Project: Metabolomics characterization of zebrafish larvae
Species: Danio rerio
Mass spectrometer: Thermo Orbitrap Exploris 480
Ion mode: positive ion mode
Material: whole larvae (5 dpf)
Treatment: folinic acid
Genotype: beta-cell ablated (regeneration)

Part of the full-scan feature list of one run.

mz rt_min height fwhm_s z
368.280 2.88 2.0e5 3 -
483.379 2.88 2.0e5 4 -
558.319 2.88 1.9e5 3 -
386.326 2.88 1.9e5 3 -
477.248 2.88 1.8e5 3 -
594.376 2.88 1.7e5 3 -
243.059 2.88 1.7e5 4 -
533.326 2.88 1.7e5 3 -
548.306 2.88 1.7e5 3 -
606.376 2.88 1.6e5 3 -
622.371 2.88 1.6e5 3 -
704.487 2.88 1.5e5 5 -
221.113 2.88 1.5e5 3 -
412.342 2.88 1.4e5 3 -
510.356 2.88 1.4e5 4 -
553.200 2.88 1.4e5 3 -
480.277 2.88 1.4e5 4 -
267.180 2.88 1.3e5 5 -
437.338 2.88 1.2e5 3 -
341.305 2.88 1.0e5 4 -
425.131 2.88 9.7e4 3 -
577.372 2.88 9.7e4 5 -
142.337 2.88 9.5e4 3 -
439.353 2.89 7.2e5 4 1
482.324 2.89 7.2e5 4 1
343.296 2.89 6.9e5 4 -
636.315 2.89 6.7e5 4 1
461.113 2.89 5.4e5 3 1
621.304 2.89 5.3e5 4 1
433.306 2.89 5.0e5 3 1
370.295 2.89 4.7e5 4 -
489.096 2.89 4.7e5 3 -
603.293 2.89 4.6e5 4 1
358.295 2.89 4.3e5 4 -
445.107 2.89 4.0e5 4 -
508.340 2.89 4.0e5 4 1
356.280 2.89 3.7e5 3 -
385.274 2.89 3.6e5 4 -
268.118 2.89 3.6e5 3 -
508.221 2.89 3.4e5 4 1
454.293 2.89 3.3e5 3 -
392.280 2.89 3.3e5 3 -
361.274 2.89 3.2e5 3 -
335.189 2.89 3.1e5 3 -
396.311 2.89 3.0e5 4 -
308.070 2.89 2.9e5 3 -
524.300 2.89 2.8e5 5 -
502.292 2.89 2.7e5 3 -
142.087 2.89 2.7e5 3 -
583.323 2.89 2.5e5 3 -
480.309 2.89 2.4e5 3 -
627.293 2.89 2.4e5 3 -
422.327 2.89 2.4e5 4 -
601.333 2.89 2.4e5 4 -
413.337 2.89 2.3e5 4 -
344.280 2.89 2.3e5 3 -
478.292 2.89 2.3e5 3 -
371.327 2.89 2.1e5 3 -
366.264 2.89 2.0e5 3 -
462.321 2.89 2.0e5 3 -
196.097 2.89 2.0e5 3 -
591.353 2.89 2.0e5 3 1
397.311 2.89 2.0e5 4 -
506.324 2.89 1.9e5 3 -
214.180 2.89 1.8e5 4 -
310.131 2.89 1.8e5 5 -
721.586 2.89 1.7e5 4 -
645.303 2.89 1.7e5 3 -
480.345 2.89 1.7e5 4 -
638.330 2.89 1.7e5 4 -
420.311 2.89 1.7e5 3 -
636.388 2.89 1.6e5 3 -
599.319 2.89 1.6e5 3 -
313.274 2.89 1.5e5 3 -
724.412 2.89 1.5e5 3 -
566.325 2.89 1.4e5 3 -
381.315 2.89 1.2e5 5 -
418.295 2.89 1.2e5 3 -
363.268 2.89 1.2e5 4 -
662.330 2.89 1.2e5 3 -
563.188 2.89 1.2e5 3 -
320.106 2.89 1.2e5 6 -
504.280 2.89 1.1e5 3 -
582.318 2.89 1.1e5 3 -
676.418 2.89 1.0e5 3 -
210.119 2.89 9.6e4 3 -
142.083 2.89 8.0e4 3 -
512.300 2.89 7.3e4 3 -
630.421 2.90 3.4e5 4 -
350.171 2.90 2.9e5 4 -
360.362 2.90 2.6e5 3 -
596.371 2.90 2.3e5 4 -
393.285 2.90 1.9e5 5 -
628.405 2.90 1.9e5 4 -
436.306 2.90 1.7e5 3 -
417.278 2.90 1.7e5 3 -
304.300 2.90 1.6e5 3 -
230.140 2.90 1.5e5 7 -
316.248 2.90 1.5e5 3 -
573.302 2.90 1.5e5 4 -
